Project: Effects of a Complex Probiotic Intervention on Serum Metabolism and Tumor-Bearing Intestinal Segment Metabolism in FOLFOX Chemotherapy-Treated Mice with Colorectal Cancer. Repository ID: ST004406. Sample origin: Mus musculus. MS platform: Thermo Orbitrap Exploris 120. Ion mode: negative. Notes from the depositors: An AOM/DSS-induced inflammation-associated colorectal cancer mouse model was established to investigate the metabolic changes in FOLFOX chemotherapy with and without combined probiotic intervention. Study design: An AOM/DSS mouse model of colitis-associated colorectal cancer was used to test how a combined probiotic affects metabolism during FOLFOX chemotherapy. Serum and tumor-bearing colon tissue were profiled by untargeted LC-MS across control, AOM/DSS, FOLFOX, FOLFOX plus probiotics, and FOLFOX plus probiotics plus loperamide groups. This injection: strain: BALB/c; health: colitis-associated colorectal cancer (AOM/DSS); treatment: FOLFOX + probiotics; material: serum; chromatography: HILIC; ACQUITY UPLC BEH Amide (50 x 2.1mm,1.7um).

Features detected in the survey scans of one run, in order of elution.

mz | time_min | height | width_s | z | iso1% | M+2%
920.594 | 0.55 | 7.4e5 | 3 | - | - | -
882.614 | 0.55 | 7.2e5 | 3 | 1 | 46 | -
552.271 | 0.55 | 5.7e5 | 5 | - | - | -
557.360 | 0.55 | 5.3e5 | 3 | - | - | -
96.735 | 0.55 | 4.3e5 | 3 | - | - | -
106.041 | 0.55 | 4.1e5 | 20 | - | - | -
795.566 | 0.55 | 3.7e5 | 4 | - | - | -
89.286 | 0.55 | 2.9e5 | 3 | - | - | -
573.450 | 0.55 | 2.8e5 | 9 | - | - | -
124.971 | 0.55 | 2.0e5 | 5 | - | - | -
139.076 | 0.55 | 1.9e5 | 5 | - | - | -
994.559 | 0.56 | 2.0e6 | 4 | 1 | 60 | 27
86.172 | 0.56 | 1.4e6 | 3 | - | - | -
862.555 | 0.56 | 8.8e5 | 3 | 1 | 59 | -
788.557 | 0.56 | 8.8e5 | 3 | 1 | 41 | -
96.287 | 0.56 | 8.0e5 | 2 | - | - | -
85.836 | 0.56 | 6.8e5 | 3 | - | - | -
963.564 | 0.56 | 5.5e5 | 3 | - | - | -
496.244 | 0.56 | 4.4e5 | 8 | - | - | -
528.270 | 0.56 | 3.9e5 | 4 | - | - | -
508.302 | 0.56 | 3.5e5 | 4 | - | - | -
423.346 | 0.56 | 3.0e5 | 3 | - | - | -
83.057 | 0.57 | 2.1e6 | 3 | - | - | -
83.394 | 0.57 | 2.0e6 | 4 | - | - | -
736.524 | 0.57 | 2.0e6 | 4 | 1 | 58 | -
353.231 | 0.57 | 1.8e6 | 5 | 1 | 28 | -
345.205 | 0.57 | 1.8e6 | 4 | 1 | 27 | -
843.546 | 0.57 | 1.5e6 | 5 | - | - | -
93.509 | 0.57 | 1.3e6 | 3 | - | - | -
90.730 | 0.57 | 1.2e6 | 3 | - | - | -
838.556 | 0.57 | 1.1e6 | 3 | 1 | 42 | -
808.616 | 0.57 | 9.8e5 | 7 | - | - | -
83.505 | 0.57 | 9.5e5 | 3 | - | - | -
575.465 | 0.57 | 9.3e5 | 8 | 1 | 42 | -
577.481 | 0.57 | 9.2e5 | 7 | 1 | 48 | -
86.284 | 0.57 | 8.7e5 | 3 | - | - | -
142.014 | 0.57 | 8.3e5 | 5 | - | - | -
970.559 | 0.57 | 6.3e5 | 3 | - | - | -
798.541 | 0.57 | 6.0e5 | 5 | - | - | -
86.396 | 0.57 | 5.0e5 | 3 | - | - | -
86.508 | 0.57 | 4.6e5 | 4 | - | - | -
810.505 | 0.57 | 4.5e5 | 3 | - | - | -
537.413 | 0.57 | 4.4e5 | 3 | - | - | -
475.377 | 0.57 | 2.2e5 | 4 | - | - | -
80.279 | 0.58 | 1.8e6 | 3 | - | - | -
732.493 | 0.58 | 1.6e6 | 4 | 1 | 49 | -
858.620 | 0.58 | 1.5e6 | 4 | 1 | 58 | -
744.494 | 0.58 | 1.3e6 | 4 | 1 | 43 | -
93.621 | 0.58 | 1.0e6 | 4 | - | - | -
786.503 | 0.58 | 9.1e5 | 5 | - | - | -
83.170 | 0.58 | 8.9e5 | 3 | - | - | -
529.329 | 0.58 | 8.3e5 | 5 | 1 | 48 | -
734.508 | 0.58 | 8.3e5 | 3 | - | - | -
80.390 | 0.58 | 7.6e5 | 3 | - | - | -
535.398 | 0.58 | 6.6e5 | 4 | - | - | -
935.534 | 0.58 | 6.5e5 | 3 | - | - | -
579.495 | 0.58 | 4.7e5 | 4 | - | - | -
109.040 | 0.58 | 4.6e5 | 15 | - | - | -
83.281 | 0.58 | 4.5e5 | 3 | - | - | -
336.147 | 0.58 | 4.3e5 | 5 | - | - | -
173.117 | 0.58 | 4.3e5 | 7 | - | - | -
87.837 | 0.58 | 3.6e5 | 4 | - | - | -
83.618 | 0.58 | 2.9e5 | 4 | - | - | -
531.345 | 0.58 | 2.7e5 | 3 | - | - | -
720.494 | 0.59 | 1.6e6 | 3 | 1 | 46 | -
301.102 | 0.59 | 1.4e6 | 4 | - | - | -
886.613 | 0.59 | 1.2e6 | 4 | 1 | 52 | -
718.479 | 0.59 | 7.5e5 | 3 | 1 | 71 | -
85.171 | 0.59 | 5.7e5 | 4 | - | - | -
708.493 | 0.59 | 5.5e5 | 3 | - | - | -
199.108 | 0.59 | 3.5e5 | 4 | - | - | -
87.949 | 0.59 | 2.1e5 | 3 | - | - | -
91.066 | 0.60 | 1.7e6 | 5 | - | - | -
799.556 | 0.60 | 1.2e6 | 5 | - | - | -
860.596 | 0.60 | 8.6e5 | 6 | 1 | 81 | -
343.113 | 0.60 | 7.3e5 | 3 | - | - | -
253.045 | 0.60 | 4.9e5 | 3 | - | - | -
694.478 | 0.60 | 4.4e5 | 4 | - | - | -
858.576 | 0.62 | 2.1e6 | 4 | 1 | 49 | -
794.531 | 0.62 | 7.3e5 | 4 | - | - | -
519.403 | 0.62 | 6.8e5 | 8 | - | - | -
241.071 | 0.62 | 5.2e5 | 9 | - | - | -
91.177 | 0.62 | 4.4e5 | 5 | - | - | -
204.145 | 0.62 | 3.6e5 | 3 | - | - | -
154.036 | 0.62 | 3.5e5 | 9 | - | - | -
145.086 | 0.62 | 3.0e5 | 5 | - | - | -
484.117 | 0.62 | 2.6e5 | 12 | - | - | -
194.048 | 0.63 | 9.2e5 | 7 | - | - | -
240.159 | 0.63 | 6.2e5 | 6 | - | - | -
920.577 | 0.63 | 4.1e5 | 3 | - | - | -
427.268 | 0.63 | 3.6e5 | 12 | - | - | -
192.032 | 0.63 | 3.4e5 | 7 | - | - | -
179.055 | 0.63 | 3.0e5 | 9 | - | - | -
463.341 | 0.64 | 2.1e6 | 3 | 1 | 25 | -
239.127 | 0.64 | 1.9e6 | 5 | 1 | 17 | -
163.039 | 0.64 | 1.8e6 | 7 | - | - | -
782.598 | 0.64 | 1.5e6 | 3 | 1 | 44 | -
252.159 | 0.64 | 1.4e6 | 4 | - | - | -
755.575 | 0.64 | 1.2e6 | 6 | - | - | -
233.029 | 0.64 | 1.0e6 | 7 | - | - | -
